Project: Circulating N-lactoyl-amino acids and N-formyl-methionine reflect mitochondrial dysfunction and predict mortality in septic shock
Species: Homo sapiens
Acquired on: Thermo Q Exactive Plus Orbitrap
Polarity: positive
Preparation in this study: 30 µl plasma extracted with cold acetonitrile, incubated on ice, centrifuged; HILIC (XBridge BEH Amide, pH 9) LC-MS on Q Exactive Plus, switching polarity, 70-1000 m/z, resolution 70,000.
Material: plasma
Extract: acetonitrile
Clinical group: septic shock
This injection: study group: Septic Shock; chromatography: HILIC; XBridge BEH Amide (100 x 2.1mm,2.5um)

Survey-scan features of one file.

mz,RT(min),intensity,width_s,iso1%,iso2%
300.180,4.17,1.5e5,9,-,-
632.363,4.17,1.1e5,8,-,-
185.128,4.17,6.6e4,14,-,-
127.050,4.17,6.5e4,17,-,-
477.212,4.17,6.1e4,13,-,-
446.259,4.19,1.1e6,6,22,-
256.118,4.19,8.6e5,7,12,-
319.172,4.19,8.1e5,6,11,-
309.142,4.19,5.6e5,10,14,-
173.092,4.19,5.5e5,8,-,-
303.084,4.19,3.7e5,5,-,-
416.191,4.19,3.3e5,7,20,-
289.049,4.19,2.4e5,5,-,-
141.066,4.19,1.2e5,6,-,-
75.068,4.19,1.2e5,6,-,-
167.034,4.19,1.1e5,5,-,-
85.076,4.19,1.1e5,13,-,-
191.150,4.19,9.8e4,6,-,-
360.224,4.19,9.7e4,7,-,-
159.076,4.19,9.3e4,8,-,-
213.087,4.19,9.0e4,8,-,-
220.064,4.21,1.1e6,9,8,-
242.046,4.21,3.0e5,8,-,-
284.064,4.21,2.3e5,6,-,-
219.097,4.21,2.2e5,7,-,-
80.948,4.21,1.9e5,9,-,-
315.986,4.21,1.4e5,6,-,-
305.165,4.21,1.4e5,8,-,-
234.079,4.21,9.1e4,5,-,-
412.208,4.21,8.2e4,6,-,-
182.117,4.21,6.8e4,8,-,-
135.003,4.21,6.7e4,15,-,-
294.004,4.21,6.1e4,5,-,-
402.233,4.23,1.1e6,6,15,-
217.118,4.23,7.3e5,5,-,-
390.121,4.23,3.8e5,6,25,-
238.119,4.23,3.5e5,5,-,-
326.146,4.23,3.5e5,9,-,-
412.196,4.23,2.6e5,5,-,-
356.071,4.23,2.2e5,6,-,-
161.092,4.23,1.8e5,6,-,-
223.021,4.23,1.6e5,7,-,-
132.151,4.23,1.1e5,8,-,-
495.147,4.23,9.4e4,5,-,-
286.140,4.23,8.9e4,5,-,-
88.039,4.23,8.3e4,9,-,-
351.158,4.23,7.4e4,5,-,-
239.100,4.23,7.1e4,6,-,-
358.207,4.25,8.5e5,6,15,-
176.066,4.25,5.1e5,7,-,-
188.092,4.25,3.8e5,5,-,-
363.162,4.25,2.5e5,5,-,-
319.136,4.25,2.3e5,5,-,-
183.074,4.25,2.2e5,5,-,-
782.569,4.25,1.9e5,16,44,-
170.081,4.25,1.3e5,13,-,-
760.583,4.25,1.2e5,18,-,-
176.139,4.25,8.1e4,24,-,-
158.093,4.25,6.1e4,9,-,-
208.118,4.25,5.9e4,6,-,-
438.269,4.25,5.8e4,11,-,-
314.181,4.27,6.0e5,6,-,-
273.048,4.27,4.6e5,5,-,-
184.064,4.27,4.6e5,6,-,-
141.102,4.27,3.3e5,7,-,-
168.069,4.27,2.9e5,7,-,-
146.118,4.27,2.5e5,7,-,-
297.154,4.27,2.4e5,6,-,-
366.187,4.27,2.1e5,6,-,-
176.029,4.27,2.1e5,4,-,-
237.087,4.27,1.7e5,5,-,-
402.285,4.27,1.5e5,6,-,-
188.066,4.27,1.1e5,5,-,-
103.050,4.27,1.1e5,7,-,-
266.106,4.27,1.0e5,7,-,-
563.245,4.27,6.9e4,6,-,-
181.097,4.27,5.8e4,5,-,-
154.084,4.29,9.0e5,6,6,-
189.073,4.29,8.3e5,8,-,-
212.103,4.29,4.7e5,5,-,-
204.123,4.29,3.5e5,11,-,-
306.137,4.29,2.9e5,6,-,-
150.091,4.29,2.3e5,11,-,-
137.068,4.29,2.0e5,7,-,-
427.207,4.29,1.9e5,7,-,-
283.032,4.29,1.7e5,7,-,-
286.115,4.29,1.3e5,8,-,-
328.118,4.29,1.3e5,6,-,-
640.369,4.29,9.6e4,6,-,-
403.149,4.29,7.8e4,5,-,-
242.051,4.29,7.0e4,5,-,-
558.290,4.29,6.9e4,7,-,-
352.161,4.29,6.7e4,7,-,-
235.092,4.29,5.8e4,5,-,-
190.155,4.31,5.6e5,6,-,-
230.139,4.31,3.2e5,8,-,-
144.102,4.31,2.8e5,8,-,-
289.040,4.31,2.0e5,9,-,-
402.077,4.31,1.7e5,6,-,-
90.055,4.31,1.5e5,11,-,-
604.108,4.31,1.4e5,6,-,-
295.151,4.31,1.4e5,5,-,-
203.103,4.31,1.2e5,7,-,-
301.118,4.31,1.2e5,7,-,-
225.085,4.31,1.1e5,6,-,-
618.384,4.31,1.1e5,8,-,-
205.061,4.31,1.1e5,18,-,-
461.285,4.31,1.1e5,5,-,-
187.054,4.31,9.9e4,9,-,-
533.111,4.31,8.9e4,10,-,-
70.065,4.31,8.9e4,12,-,-
499.131,4.31,8.3e4,5,-,-
256.058,4.31,6.6e4,10,-,-
286.061,4.31,6.6e4,9,-,-
288.087,4.31,6.4e4,7,-,-
251.139,4.31,6.0e4,5,-,-
207.174,4.31,5.9e4,8,-,-
255.134,4.33,8.9e5,6,12,-
245.077,4.33,7.7e5,6,10,-
253.128,4.33,6.9e5,6,-,-
270.155,4.33,6.1e5,6,-,-
598.088,4.33,5.5e5,8,27,-
412.046,4.33,5.1e5,6,13,-
582.126,4.33,4.5e5,7,18,-
209.055,4.33,2.7e5,6,-,-
313.187,4.33,1.7e5,6,-,-
418.053,4.33,1.4e5,6,-,-
174.112,4.33,1.3e5,11,-,-
108.044,4.33,1.0e5,11,-,-
331.197,4.33,9.9e4,5,-,-
71.060,4.33,9.6e4,10,-,-
480.186,4.33,7.5e4,5,-,-
124.076,4.35,7.3e5,4,-,-
242.067,4.35,7.0e5,6,21,-
275.110,4.35,5.9e5,6,-,-
191.114,4.35,5.5e5,7,-,-
396.043,4.35,4.2e5,6,-,-
374.090,4.35,3.8e5,6,-,-
295.126,4.35,3.8e5,6,-,-
142.086,4.35,3.3e5,8,-,-
203.116,4.35,3.1e5,8,-,-
432.143,4.35,2.8e5,6,-,-
347.131,4.35,2.8e5,9,-,-
519.088,4.35,2.5e5,7,-,-
263.139,4.35,2.3e5,7,-,-
224.100,4.35,2.1e5,8,-,-
364.098,4.35,2.0e5,6,-,-
436.254,4.35,1.8e5,12,29,-
227.102,4.35,1.2e5,6,-,-
342.175,4.35,1.2e5,8,-,-
441.209,4.35,1.2e5,12,-,-
546.254,4.35,1.1e5,6,-,-
179.045,4.35,1.1e5,5,-,-
167.093,4.35,1.0e5,8,-,-
156.048,4.35,1.0e5,5,-,-
168.077,4.35,9.8e4,27,-,-
223.108,4.35,9.5e4,8,-,-
196.097,4.35,8.5e4,12,-,-
374.035,4.35,8.5e4,7,-,-
171.016,4.35,8.2e4,5,-,-
162.022,4.35,7.7e4,11,-,-
125.004,4.35,7.1e4,5,-,-
126.012,4.35,6.7e4,6,-,-
122.060,4.35,6.6e4,17,-,-
561.072,4.35,6.2e4,7,-,-
138.091,4.37,7.3e5,5,-,-
445.218,4.37,4.7e5,7,24,-
94.068,4.37,4.3e5,7,-,-
352.079,4.37,2.7e5,6,-,-
155.042,4.37,2.7e5,7,-,-
313.115,4.37,2.5e5,6,-,-
137.083,4.37,2.4e5,6,-,-
181.073,4.37,2.0e5,5,-,-
215.064,4.37,2.0e5,7,-,-
258.074,4.37,1.7e5,6,-,-
94.061,4.37,1.6e5,5,-,-
93.057,4.37,1.6e5,8,-,-
331.150,4.37,1.4e5,5,-,-
606.348,4.37,1.4e5,11,-,-
300.108,4.37,1.4e5,6,-,-
637.355,4.37,1.3e5,6,49,-
632.400,4.37,1.2e5,7,-,-
400.269,4.37,1.2e5,8,-,-
127.075,4.37,1.0e5,8,-,-
266.046,4.37,9.1e4,5,-,-
116.034,4.37,8.5e4,6,-,-
193.082,4.37,7.7e4,6,-,-
615.373,4.37,7.4e4,6,-,-
385.310,4.37,6.7e4,6,-,-
288.180,4.37,6.4e4,10,-,-
94.035,4.37,6.2e4,11,-,-
94.078,4.37,6.1e4,5,-,-
225.185,4.37,5.9e4,7,-,-
182.081,4.39,1.1e6,6,-,-
209.102,4.39,1.0e6,5,8,-
231.084,4.39,7.3e5,5,-,-
247.105,4.39,3.6e5,7,-,-
223.169,4.39,3.3e5,6,-,-
159.113,4.39,2.5e5,7,-,-
358.087,4.39,2.0e5,6,-,-
